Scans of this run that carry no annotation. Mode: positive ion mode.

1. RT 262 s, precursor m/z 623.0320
120.055 5
331.947 9
335.207 14
351.950 6
393.962 14
413.969 12
415.968 8
455.982 13
475.992 15
477.985 31
540.004 80
541.002 9
558.015 27
623.032 100

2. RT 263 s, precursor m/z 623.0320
290.916 5
331.945 10
335.206 6
351.949 7
393.962 17
413.970 7
415.967 9
455.983 12
475.989 17
477.985 28
540.003 78
541.006 9
558.014 26
623.031 100

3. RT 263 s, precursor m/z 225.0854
110.042 2
149.000 3
167.040 10
168.048 5
169.055 56
170.059 4
180.063 5
195.074 3
196.096 2
205.058 8
206.066 100
207.073 88
208.077 13
225.086 75

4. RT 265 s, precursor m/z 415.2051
84.050 6
91.024 13
105.042 5
107.057 11
110.045 6
119.060 100
120.060 9
129.078 5
133.043 6
135.055 21
219.157 9
267.110 14
413.285 8
415.199 5

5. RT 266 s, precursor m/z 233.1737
105.043 12
107.059 11
109.075 12
119.059 19
133.078 20
135.090 10
145.078 13
151.088 10
159.095 29
173.112 13
175.128 40
177.108 12
215.161 17
233.174 100

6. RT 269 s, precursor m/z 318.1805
81.039 6
107.059 55
117.044 8
135.057 100
136.059 6
163.054 74
164.057 9
167.086 11
181.103 46
182.107 6
191.088 12
195.084 11
209.100 15
241.128 6

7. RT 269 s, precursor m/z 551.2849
118.061 2
120.055 43
121.059 4
129.076 4
140.043 6
166.066 4
183.130 5
211.127 100
212.131 15
239.125 11
247.124 2
358.201 3
549.302 3
551.293 2

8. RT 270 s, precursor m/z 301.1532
91.024 10
93.042 10
95.057 7
105.042 12
107.058 72
108.061 6
117.044 8
135.057 100
136.059 7
137.068 6
163.055 71
167.083 9
181.101 14
191.088 9

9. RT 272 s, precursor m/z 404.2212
175.092 15
177.107 62
203.088 39
205.104 100
206.107 11
209.134 7
231.085 7
233.101 16
235.117 15
237.133 31
263.113 33
265.129 69
266.132 9
269.161 13

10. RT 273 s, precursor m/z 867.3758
437.187 1
453.162 100
454.165 26
455.164 11
456.165 2

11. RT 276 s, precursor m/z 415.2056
86.066 1
91.025 5
103.027 2
104.032 2
107.058 11
117.043 2
119.060 100
120.063 13
133.041 2
135.057 15
136.059 2
377.222 2
412.198 2
413.196 3

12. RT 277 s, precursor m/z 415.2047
91.025 4
104.035 1
105.042 1
107.058 12
108.064 1
117.044 2
119.060 100
120.063 11
133.040 3
135.056 18
136.060 2

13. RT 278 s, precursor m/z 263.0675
140.026 10
141.029 2
167.039 100
168.043 12
185.051 71
186.055 7
195.037 3
213.048 5
263.067 2

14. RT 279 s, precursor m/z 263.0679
140.026 11
167.039 100
168.042 10
185.052 61
186.055 5
195.036 2
213.049 4
263.069 2

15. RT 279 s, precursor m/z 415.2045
81.041 6
91.025 6
107.059 16
119.060 100
120.061 9
133.042 13
134.041 4
135.057 16
140.046 4
170.043 4
219.125 4
377.224 7
413.226 4
413.286 7

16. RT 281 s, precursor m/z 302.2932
70.034 9
84.053 7
88.046 15
91.024 7
93.040 8
107.058 11
110.033 7
117.045 6
121.077 8
131.059 8
135.054 7
190.068 8
284.281 20
302.293 100

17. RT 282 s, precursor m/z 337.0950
105.042 7
109.076 8
121.076 6
137.106 7
145.076 6
147.091 6
151.089 8
165.109 6
166.109 8
185.112 5
194.104 5
195.072 5
335.206 9
337.093 100

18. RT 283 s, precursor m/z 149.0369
77.008 43
84.016 3
95.022 23
96.025 4
105.007 100
106.010 9
132.057 2
149.037 15

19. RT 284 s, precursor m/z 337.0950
86.067 3
93.041 4
95.057 4
102.064 3
109.074 5
110.045 3
120.063 3
123.089 4
145.078 6
146.077 4
151.088 5
172.100 3
335.209 5
337.094 100

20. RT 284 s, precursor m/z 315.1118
79.023 6
95.057 21
105.006 41
107.058 6
109.073 9
119.062 5
121.074 9
133.076 7
135.095 10
147.094 8
149.037 100
150.041 9
153.104 5
165.068 5

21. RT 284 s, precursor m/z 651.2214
145.026 7
163.042 6
333.191 8
334.195 6
335.208 25
337.095 100
337.147 6
337.226 36
338.098 13
338.227 9
339.098 5
339.239 21
437.189 6
649.411 15

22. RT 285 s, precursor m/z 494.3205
86.067 7
104.080 21
110.007 8
124.976 7
184.054 100
231.122 10
259.119 7
263.150 14
291.146 19
292.146 9
319.142 19
323.176 14
351.172 17
494.318 9

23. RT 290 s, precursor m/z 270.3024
67.020 5
82.046 7
95.057 14
109.075 6
123.056 5
136.037 13
140.025 8
166.033 4
167.039 100
185.051 72
186.060 4
186.201 23
187.201 5
270.301 68

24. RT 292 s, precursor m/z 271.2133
67.022 20
69.038 5
79.023 7
81.040 30
83.056 12
93.042 12
95.057 100
96.060 6
97.074 9
105.043 4
109.074 41
123.092 18
137.109 5
151.125 4

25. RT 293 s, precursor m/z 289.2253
67.022 13
79.023 4
81.039 42
83.055 11
95.057 100
96.062 6
109.074 50
110.080 5
121.077 5
123.090 19
137.109 7
207.187 6
219.195 6
249.170 19

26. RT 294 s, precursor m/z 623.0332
331.949 5
351.950 9
373.959 5
393.965 17
413.971 9
415.965 15
455.986 14
457.979 6
475.989 15
477.985 31
540.003 79
541.008 13
558.016 28
623.032 100

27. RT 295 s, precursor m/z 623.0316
331.944 7
351.950 4
371.958 4
393.963 15
413.971 9
415.967 8
455.982 12
457.984 6
475.988 16
477.985 24
540.005 73
541.007 9
558.013 24
623.031 100

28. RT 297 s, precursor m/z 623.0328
289.931 4
331.942 8
351.945 5
393.964 15
413.970 8
415.968 10
455.980 16
475.989 18
477.986 36
478.986 4
540.003 80
541.006 8
558.016 24
623.031 100

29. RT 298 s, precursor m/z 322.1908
105.045 5
133.074 5
143.062 100
144.066 8
155.063 16
156.067 5
157.079 26
171.095 9
181.078 15
185.113 32
199.094 55
203.090 6
213.111 22
241.106 7

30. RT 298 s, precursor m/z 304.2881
65.006 1
91.025 99
92.029 7
143.062 5
157.079 8
158.082 2
185.112 2
212.220 100
213.109 5
213.224 10
214.228 1
302.290 1
304.288 84

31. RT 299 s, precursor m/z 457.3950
70.033 2
112.049 3
114.029 2
116.044 30
117.048 2
158.059 18
159.062 2
282.266 1
354.327 1
380.308 17
381.311 5
398.319 33
399.322 9
457.395 100

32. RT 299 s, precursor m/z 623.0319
289.932 5
331.944 9
351.950 6
393.964 13
413.971 9
415.969 10
455.980 12
457.978 6
475.987 16
477.986 35
540.004 88
541.006 7
558.013 22
623.031 100

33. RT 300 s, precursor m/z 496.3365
86.066 4
104.079 22
105.083 2
124.975 5
184.054 100
185.057 7
186.057 2
258.097 2
313.263 4
478.323 5
479.327 1
496.335 14

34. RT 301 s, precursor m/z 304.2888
91.025 100
110.044 5
129.076 6
143.063 32
144.067 5
157.078 27
158.082 7
171.095 7
185.111 13
212.220 81
213.108 10
213.222 14
241.107 7
304.288 63

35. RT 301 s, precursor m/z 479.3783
129.076 3
143.095 3
154.062 3
180.043 6
201.080 4
315.125 4
333.198 4
347.122 4
420.303 100
421.304 32
422.303 7
477.239 5
477.320 4
477.351 5

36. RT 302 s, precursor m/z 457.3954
70.033 7
112.049 7
114.028 3
116.045 48
158.060 25
175.123 3
282.266 2
354.327 2
380.308 24
381.309 4
398.319 38
399.322 9
400.326 3
457.395 100

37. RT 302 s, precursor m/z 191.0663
105.042 6
117.010 6
135.020 5
144.077 5
148.054 5
149.044 5
165.049 42
189.050 100
191.065 93

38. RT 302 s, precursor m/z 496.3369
84.049 4
85.073 4
86.067 9
104.079 19
105.048 4
120.054 5
124.974 6
166.042 4
184.054 100
185.056 6
191.090 4
419.174 6
478.325 5
496.331 15

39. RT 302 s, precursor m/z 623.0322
331.946 14
351.951 6
353.947 5
393.962 18
413.968 12
415.966 13
455.984 14
457.980 4
475.989 13
477.985 32
540.002 77
541.009 8
558.014 23
623.031 100

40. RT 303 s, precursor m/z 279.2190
67.022 46
79.025 16
81.039 74
91.025 15
93.041 30
95.057 100
107.058 23
109.074 29
117.043 13
121.075 17
131.059 22
135.094 19
145.080 14
173.110 13

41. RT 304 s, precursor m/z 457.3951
70.033 6
112.048 6
116.044 47
158.060 21
163.052 6
179.089 5
207.084 8
336.314 4
380.310 20
381.311 5
398.318 42
399.324 9
455.378 9
457.394 100

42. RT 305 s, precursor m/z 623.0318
289.930 5
331.944 10
351.951 6
393.963 17
413.971 14
415.964 10
455.982 19
457.977 7
475.989 17
477.986 36
540.004 95
541.007 10
558.016 25
623.031 100

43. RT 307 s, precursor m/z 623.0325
290.914 4
331.941 6
351.948 5
393.967 9
413.971 10
415.965 11
455.980 11
457.977 6
475.988 14
477.987 31
540.004 82
541.007 12
558.014 24
623.032 100

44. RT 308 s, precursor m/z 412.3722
84.051 4
85.036 6
102.064 18
119.061 8
251.129 7
255.218 80
256.220 21
272.245 15
273.247 4
312.278 100
313.282 17
314.288 4
356.310 3
412.372 41

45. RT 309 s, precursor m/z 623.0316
133.062 8
233.176 7
277.204 8
351.950 7
393.962 15
413.969 12
415.967 11
455.983 17
475.991 12
477.985 27
540.003 75
541.005 9
558.014 24
623.031 100

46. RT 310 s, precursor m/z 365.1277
81.040 5
105.004 5
105.043 12
129.028 4
152.034 7
225.208 4
243.086 5
363.241 5
365.128 100

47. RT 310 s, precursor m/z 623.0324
331.941 8
351.950 6
393.963 17
413.969 9
415.967 10
455.983 14
457.975 6
475.991 18
477.984 30
478.986 5
540.003 79
541.008 8
558.015 26
623.032 100

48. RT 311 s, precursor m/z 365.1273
76.973 5
85.072 5
104.973 17
105.006 3
130.038 3
147.091 3
163.128 3
243.082 12
363.287 8
365.127 100

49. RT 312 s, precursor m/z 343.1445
81.036 7
83.056 5
86.067 5
91.025 6
92.028 6
95.056 11
97.039 7
105.006 100
105.042 9
106.009 7
131.064 11
135.096 5
163.054 86

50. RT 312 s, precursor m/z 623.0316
289.932 5
331.945 10
351.951 6
393.963 14
413.971 8
415.966 10
455.983 13
457.981 5
475.986 12
477.986 22
540.003 75
541.005 8
558.013 21
623.032 100

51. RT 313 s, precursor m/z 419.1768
105.041 10
107.058 7
120.062 7
146.959 24
193.081 5
221.040 7
235.131 6
239.094 6
239.127 7
263.129 10
285.107 6
321.133 28
322.136 9
419.174 100

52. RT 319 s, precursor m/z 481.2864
105.041 1
109.074 2
133.074 1
145.041 1
227.185 1
291.178 3
301.128 2
301.159 2
331.216 14
332.218 2
365.099 1
411.086 1
479.267 2
481.289 100

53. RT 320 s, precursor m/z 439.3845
83.055 5
97.073 4
116.044 6
121.076 5
135.093 5
191.088 12
265.239 20
334.301 7
336.316 9
380.308 100
381.312 22
382.315 5
437.318 8
439.384 88

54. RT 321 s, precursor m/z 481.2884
95.056 1
97.079 1
133.060 3
140.045 2
187.076 1
227.184 45
228.189 3
291.182 1
319.212 1
331.214 12
332.215 2
341.294 1
479.265 1
481.288 100

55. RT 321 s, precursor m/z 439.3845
97.072 6
116.044 6
121.075 7
135.094 8
191.088 58
227.184 42
228.188 8
265.239 23
334.299 9
336.318 12
380.308 100
381.311 31
437.189 9
439.384 80

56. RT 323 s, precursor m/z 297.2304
67.022 6
79.024 7
81.039 9
93.041 7
95.057 33
109.075 8
121.075 9
135.093 8
139.087 5
153.104 6
169.138 27
183.118 100
184.122 11
251.222 14

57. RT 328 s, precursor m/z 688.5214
89.030 36
133.061 100
134.065 8
163.039 5
177.092 48
178.096 7
265.154 9
459.265 7
503.304 48
504.307 17
527.149 6
686.438 7
686.933 5
688.524 19

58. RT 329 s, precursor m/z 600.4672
89.030 46
131.048 5
133.062 100
134.065 11
177.092 45
178.094 8
221.121 11
239.136 4
283.158 5
327.193 9
365.090 4
415.246 41
416.252 8
598.379 4

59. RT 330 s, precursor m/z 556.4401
89.030 57
90.035 5
133.062 100
134.066 16
175.075 3
177.091 55
178.093 4
195.104 4
221.119 8
239.132 6
283.160 5
327.190 11
371.218 54
372.222 13

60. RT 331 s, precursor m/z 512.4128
89.030 79
133.061 100
134.064 9
140.043 7
177.092 30
178.094 8
195.107 11
221.123 7
270.234 6
283.160 13
327.188 45
328.194 14
509.273 16
510.278 12

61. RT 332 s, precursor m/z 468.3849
89.030 100
133.061 96
134.066 9
140.044 6
151.076 4
177.093 29
194.101 4
195.106 4
239.131 8
283.163 46
284.166 8
311.184 5
321.230 5
343.206 11

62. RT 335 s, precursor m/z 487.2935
140.046 4
263.032 34
264.034 10
319.100 86
320.102 19
321.102 2
375.164 100
376.168 30
377.175 4
393.173 3
394.185 2
431.227 15
432.237 2
487.294 4

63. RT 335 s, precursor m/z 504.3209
140.048 3
263.033 12
264.033 3
319.098 35
320.111 5
321.230 11
322.231 4
375.164 100
376.168 27
377.174 3
431.228 34
432.229 17
453.208 4
487.291 10

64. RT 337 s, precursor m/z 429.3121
86.066 21
94.986 3
132.078 28
132.963 5
133.082 3
140.043 4
175.096 3
247.226 3
355.205 5
427.348 4
429.313 100

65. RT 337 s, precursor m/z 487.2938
140.043 9
190.027 8
263.031 30
264.034 6
319.099 64
320.102 8
355.211 9
375.164 100
376.165 16
485.339 8

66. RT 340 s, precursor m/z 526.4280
85.071 46
89.031 87
117.064 58
132.962 51
133.061 65
177.094 57
227.077 45
347.088 100
365.101 65
366.105 48
467.146 61
511.197 43
523.276 52

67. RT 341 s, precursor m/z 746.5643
87.015 6
89.031 55
133.062 100
134.063 9
148.041 6
177.093 57
221.122 10
223.140 6
365.091 5
371.219 5
547.334 44
548.340 9
689.217 8
746.570 17

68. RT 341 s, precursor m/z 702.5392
89.031 48
133.062 100
134.066 12
175.080 7
177.092 59
178.093 7
221.121 12
265.152 7
343.209 6
365.098 6
415.243 7
503.303 47
504.309 13
702.536 10

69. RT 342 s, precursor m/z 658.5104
89.030 27
133.062 100
134.065 4
175.078 4
177.092 39
178.096 4
221.122 12
265.145 5
309.178 4
371.215 4
415.250 4
459.276 48
460.279 9
658.510 10

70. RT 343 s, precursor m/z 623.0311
331.944 7
393.962 17
413.972 10
415.966 9
455.982 14
475.989 14
477.984 28
540.004 82
541.011 6
558.014 26
619.439 29
620.442 38
621.445 7
623.031 100

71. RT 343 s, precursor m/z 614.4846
87.015 5
89.030 46
131.046 6
133.062 100
134.064 11
177.092 48
221.121 13
265.152 5
317.196 6
327.192 5
371.219 9
415.247 56
416.250 13
614.484 6

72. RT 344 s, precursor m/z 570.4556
89.030 62
90.032 3
133.062 100
134.065 6
177.091 42
178.099 3
195.105 3
221.121 6
239.134 3
283.163 7
327.190 9
328.188 3
371.219 46
372.225 10

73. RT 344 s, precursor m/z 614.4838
89.030 57
133.061 100
134.066 5
140.043 5
177.092 32
178.098 4
215.121 4
221.117 4
317.192 4
327.186 4
415.246 34
416.261 4
437.187 4
614.475 7

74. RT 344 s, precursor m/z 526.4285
89.030 58
133.062 100
134.066 10
177.091 29
178.095 9
195.103 5
221.121 6
239.133 8
283.162 15
327.190 61
328.193 12
331.209 2
347.086 4
347.186 2

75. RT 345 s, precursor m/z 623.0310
331.945 13
351.952 9
393.962 16
413.969 10
415.961 14
455.983 20
475.989 21
477.988 38
540.003 84
541.006 9
558.013 29
619.442 8
620.445 8
623.032 100

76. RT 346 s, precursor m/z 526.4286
89.031 66
90.032 4
133.062 100
134.066 10
177.092 34
178.097 7
195.105 3
221.119 3
239.136 7
283.162 11
327.191 46
328.194 6
347.089 4
365.094 4

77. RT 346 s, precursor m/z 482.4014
89.030 81
107.044 5
133.061 100
134.065 6
151.073 4
177.092 42
178.097 3
195.104 7
221.119 3
223.051 3
239.132 12
283.162 60
284.165 9
299.054 3

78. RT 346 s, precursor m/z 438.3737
89.030 100
90.035 7
105.044 5
133.062 91
134.066 7
140.043 12
151.073 15
152.077 4
174.996 4
177.093 35
195.104 23
239.133 67
240.135 10
323.978 5

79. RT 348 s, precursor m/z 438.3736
89.031 53
95.057 34
120.058 32
133.060 100
140.046 60
151.072 40
151.124 27
163.125 27
177.092 27
181.063 22
239.133 60
369.230 46
372.238 68
403.311 42

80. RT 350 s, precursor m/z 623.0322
331.945 6
351.953 4
373.956 5
393.960 16
413.971 13
415.967 11
455.980 18
457.974 5
475.990 15
477.986 29
540.005 89
541.007 12
558.015 24
623.032 100

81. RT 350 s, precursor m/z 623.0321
289.931 7
331.942 10
351.951 10
373.962 5
393.963 23
413.972 17
415.966 10
455.984 19
475.989 16
477.984 33
540.004 90
541.006 8
558.015 27
623.032 100

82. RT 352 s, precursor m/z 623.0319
289.934 8
331.943 13
351.954 11
393.963 20
413.973 12
415.967 11
455.984 16
457.979 7
475.991 20
477.986 35
540.004 100
541.007 11
558.016 31
623.031 98

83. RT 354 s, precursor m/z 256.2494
80.918 5
81.040 11
88.047 11
93.040 5
95.056 6
97.055 5
102.064 10
107.060 5
111.054 5
116.083 8
135.093 5
144.114 5
212.221 6
256.250 100

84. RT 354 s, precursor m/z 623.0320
269.922 6
287.935 5
331.943 8
351.953 6
393.964 25
413.967 10
415.965 9
455.980 17
475.991 24
477.987 31
540.005 84
541.004 10
558.014 25
623.031 100

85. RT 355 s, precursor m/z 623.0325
247.919 5
269.924 6
351.951 6
353.950 6
393.963 17
413.972 13
415.965 11
455.981 14
475.991 22
477.987 27
540.004 91
541.004 11
558.015 24
623.032 100

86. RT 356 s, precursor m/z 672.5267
89.031 39
90.034 5
133.062 100
134.065 6
177.093 54
178.093 8
221.123 7
265.150 6
309.178 5
327.198 6
459.276 48
460.278 17
670.440 5
672.521 11

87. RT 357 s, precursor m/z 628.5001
89.031 44
90.032 8
133.061 100
134.064 6
176.046 5
177.093 34
221.124 8
265.157 5
283.165 6
327.193 4
371.217 4
415.247 38
416.252 11
628.498 6

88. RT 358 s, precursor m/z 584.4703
89.031 44
133.061 100
134.065 6
177.091 47
195.104 7
221.123 8
222.123 5
283.166 9
327.187 6
328.192 6
371.220 59
372.224 15
527.154 14
584.468 4

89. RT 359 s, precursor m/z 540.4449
89.031 60
90.034 4
133.062 100
134.066 5
177.091 35
178.094 6
239.131 6
256.248 4
282.271 4
283.159 6
311.284 5
327.191 50
328.194 7
329.205 4

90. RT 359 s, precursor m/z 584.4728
89.031 48
131.050 5
133.061 100
134.065 6
175.073 5
177.092 53
221.121 13
239.133 10
327.188 7
365.101 5
371.221 47
372.221 13
527.158 30
528.146 7

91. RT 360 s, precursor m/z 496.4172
89.030 73
115.051 3
133.062 100
134.065 7
151.075 4
177.092 29
178.096 5
184.962 3
195.105 4
203.036 4
221.127 3
239.134 7
283.162 51
284.166 11

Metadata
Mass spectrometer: impact HD
Preparation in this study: Culture on ISP2 agar 4 days, extracted with 50% MeOH/water, freeze-dried and resuspended; UltiMate 3000 UPLC, Kinetex 1.7 um C18 column, Bruker Maxis Impact Q-TOF, ESI positive.
Extract: 50% methanol in water
Medium: ISP2 agar
Method: C18 reversed phase, positive ESI, Q-TOF (impact HD)
Run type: medium control
Project: Amycolatopsis sp AA4 - small dataset
Tags: Amycolatopsis, Actinobacteria
